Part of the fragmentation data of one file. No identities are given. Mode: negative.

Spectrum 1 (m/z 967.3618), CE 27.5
strong (>30%): 173.046 295.083
medium (5-30%): 93.035 121.030
weak (<5%): 137.024 155.035

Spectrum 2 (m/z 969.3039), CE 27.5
strong (>30%): 121.030
medium (5-30%): 417.120

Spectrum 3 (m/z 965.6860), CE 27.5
strong (>30%): 471.349 965.687

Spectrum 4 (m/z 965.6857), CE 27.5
strong (>30%): 471.349 965.687

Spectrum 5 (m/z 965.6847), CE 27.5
strong (>30%): 471.349 965.687

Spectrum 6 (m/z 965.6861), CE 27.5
strong (>30%): 471.349 965.687

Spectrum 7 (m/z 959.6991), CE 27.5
strong (>30%): 471.349
medium (5-30%): 472.352

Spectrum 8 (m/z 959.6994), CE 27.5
strong (>30%): 487.344
medium (5-30%): 471.350

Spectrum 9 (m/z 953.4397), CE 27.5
strong (>30%): 121.030
medium (5-30%): 417.120

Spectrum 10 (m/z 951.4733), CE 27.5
strong (>30%): 225.114 277.218 605.244 623.256 883.467 951.478
medium (5-30%): 89.025 257.138 322.672 514.491 549.581 627.655 826.492 882.653

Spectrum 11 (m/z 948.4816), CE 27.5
strong (>30%): 209.119 210.123 471.346 472.352 473.356 474.360
medium (5-30%): 71.014 92.100 211.123 277.216 397.131 398.139 475.361 625.513

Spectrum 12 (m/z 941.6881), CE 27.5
strong (>30%): 469.333 471.349
medium (5-30%): 423.328 470.337

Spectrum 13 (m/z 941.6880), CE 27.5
strong (>30%): 469.333 471.348
medium (5-30%): 423.328 470.337

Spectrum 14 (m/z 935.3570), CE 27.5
strong (>30%): 173.046 295.083
medium (5-30%): 93.035 121.030
weak (<5%): 137.025 155.035

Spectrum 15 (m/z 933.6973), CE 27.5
strong (>30%): 455.354 933.697

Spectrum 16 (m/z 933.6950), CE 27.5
strong (>30%): 455.354 933.698

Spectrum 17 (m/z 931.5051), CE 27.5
strong (>30%): 176.223 209.117 255.233 397.134 410.345 455.354 899.258 931.500

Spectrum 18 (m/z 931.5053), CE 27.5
strong (>30%): 209.119 255.233 397.135 931.504
medium (5-30%): 71.014 78.936 114.131 264.767 333.674 523.375 800.406

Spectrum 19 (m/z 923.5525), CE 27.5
strong (>30%): 78.959 152.996 245.043 481.258
medium (5-30%): 171.006 209.119 253.217
weak (<5%): 397.135

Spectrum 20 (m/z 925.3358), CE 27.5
strong (>30%): 145.030 183.139
medium (5-30%): 92.109 93.035 96.960 117.035 121.030 191.056 209.118 225.113 227.129 697.199

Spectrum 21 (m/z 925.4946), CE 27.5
strong (>30%): 209.118 281.249 397.135 925.496
medium (5-30%): 71.014 92.102 108.947 198.175 309.054 600.957 916.346

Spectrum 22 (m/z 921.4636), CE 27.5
strong (>30%): 116.929 209.118 397.136
medium (5-30%): 92.109 133.137 213.093 277.219

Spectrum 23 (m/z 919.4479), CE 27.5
strong (>30%): 92.100 207.103 225.114 883.469 919.448
medium (5-30%): 89.024 181.123 277.217

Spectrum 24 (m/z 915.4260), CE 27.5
strong (>30%): 271.025 300.028 463.089
medium (5-30%): 151.004 191.056 243.030 255.030 301.036
weak (<5%): 109.030 178.998 226.027 253.087 254.022

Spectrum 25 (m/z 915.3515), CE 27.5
strong (>30%): 108.022 152.012 419.099
medium (5-30%): 109.030 121.030 153.020
weak (<5%): 191.056

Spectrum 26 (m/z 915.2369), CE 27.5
strong (>30%): 121.030 295.083
medium (5-30%): 173.046

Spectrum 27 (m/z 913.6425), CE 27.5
strong (>30%): 471.349
medium (5-30%): 277.218
weak (<5%): 472.352

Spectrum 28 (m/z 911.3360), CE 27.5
strong (>30%): 121.030 150.032 165.056 195.066 585.235
medium (5-30%): 122.037 149.025 180.043 329.103 341.103 344.127 356.126 359.151 371.151

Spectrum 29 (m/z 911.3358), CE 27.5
strong (>30%): 121.030 149.025 150.032 165.056 195.066 537.214 585.235
medium (5-30%): 122.038 164.048 328.132 341.104 344.127 359.151 371.150

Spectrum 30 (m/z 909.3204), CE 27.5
strong (>30%): 165.019 166.027 180.043 181.051 195.066 225.077 417.156 595.220
medium (5-30%): 137.024 151.004 179.035 205.051 210.054 643.240

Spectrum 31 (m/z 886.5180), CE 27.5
strong (>30%): 61.988

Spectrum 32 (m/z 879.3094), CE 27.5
strong (>30%): 150.032 165.056 195.066
medium (5-30%): 121.030 122.037 149.024 151.004 166.027 180.043 181.051 183.139 227.129 417.156 613.231

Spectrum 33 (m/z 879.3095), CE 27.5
strong (>30%): 150.032 165.056 166.027 181.051 195.066 417.156 565.209 613.230
medium (5-30%): 121.030 122.037 137.025 149.025 151.004 205.051

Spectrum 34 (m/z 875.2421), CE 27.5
strong (>30%): 121.030
medium (5-30%): 295.083

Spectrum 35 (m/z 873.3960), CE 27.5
strong (>30%): 116.929
medium (5-30%): 99.926

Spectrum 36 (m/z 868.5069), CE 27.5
strong (>30%): 61.988

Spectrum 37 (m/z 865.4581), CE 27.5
strong (>30%): 141.017 209.119
medium (5-30%): 96.993 231.100 277.219
weak (<5%): 92.108

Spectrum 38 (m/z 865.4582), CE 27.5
strong (>30%): 141.017
medium (5-30%): 96.993 209.118 277.218

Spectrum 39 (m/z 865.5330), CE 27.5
strong (>30%): 277.218
medium (5-30%): 197.118 235.083 253.094 291.197 309.208
weak (<5%): 61.988 101.024 225.150

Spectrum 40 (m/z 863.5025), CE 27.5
strong (>30%): 183.139 255.233 863.505
medium (5-30%): 805.456

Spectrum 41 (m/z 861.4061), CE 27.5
strong (>30%): 277.218
medium (5-30%): 92.108 207.103 209.119 223.099 225.114 719.404 731.403 747.393 749.423 775.393
weak (<5%): 179.109 191.108

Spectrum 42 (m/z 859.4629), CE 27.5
strong (>30%): 61.988 482.746 859.465
medium (5-30%): 104.933 116.929 210.079 278.076 379.161

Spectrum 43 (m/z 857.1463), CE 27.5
strong (>30%): 116.929
medium (5-30%): 99.926

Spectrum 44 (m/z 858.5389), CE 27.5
strong (>30%): 84.009 277.218
medium (5-30%): 77.090 82.954 316.099 328.288 344.659 538.523 774.496

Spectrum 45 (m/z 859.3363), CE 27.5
strong (>30%): 134.895

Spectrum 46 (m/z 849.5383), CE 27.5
strong (>30%): 277.217 293.213
medium (5-30%): 59.014 195.139 253.093 275.202

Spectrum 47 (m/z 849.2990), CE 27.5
strong (>30%): 149.025 150.032 165.056 195.066 387.145 535.198
medium (5-30%): 121.030 122.037 135.045 136.017 151.040 166.027 181.051 583.220

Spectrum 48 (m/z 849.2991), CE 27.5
strong (>30%): 150.032 165.056 195.067
medium (5-30%): 121.030 122.037 136.017 149.025 151.040 166.027 181.051 209.119 329.233 387.146 583.218

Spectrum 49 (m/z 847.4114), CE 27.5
strong (>30%): 441.191

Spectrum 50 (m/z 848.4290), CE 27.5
strong (>30%): 61.988

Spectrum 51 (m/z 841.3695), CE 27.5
strong (>30%): 116.929
medium (5-30%): 99.926

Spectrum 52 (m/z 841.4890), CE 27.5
strong (>30%): 61.407 65.884 66.450 121.350 177.577 205.266 277.218 654.099

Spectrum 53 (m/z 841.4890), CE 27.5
strong (>30%): 92.108
medium (5-30%): 64.924 143.006 150.035 422.355 694.060 817.256 841.485

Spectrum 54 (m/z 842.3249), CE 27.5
strong (>30%): 107.050 121.030 445.115
medium (5-30%): 106.043 135.045 203.129 211.077

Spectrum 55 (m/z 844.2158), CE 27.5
strong (>30%): 61.988

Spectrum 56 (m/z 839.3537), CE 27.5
strong (>30%): 116.929
medium (5-30%): 99.926

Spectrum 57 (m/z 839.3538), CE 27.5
strong (>30%): 116.929
medium (5-30%): 99.926

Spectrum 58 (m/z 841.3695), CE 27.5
strong (>30%): 116.929
medium (5-30%): 99.926

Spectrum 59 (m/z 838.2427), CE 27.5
strong (>30%): 108.022 152.012 420.095
medium (5-30%): 109.030 121.030 122.025 153.020

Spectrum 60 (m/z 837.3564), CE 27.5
strong (>30%): 108.022 152.012 419.099
medium (5-30%): 109.030 121.030 153.020

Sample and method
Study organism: Prunus persica
Mass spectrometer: Q Exactive
Project: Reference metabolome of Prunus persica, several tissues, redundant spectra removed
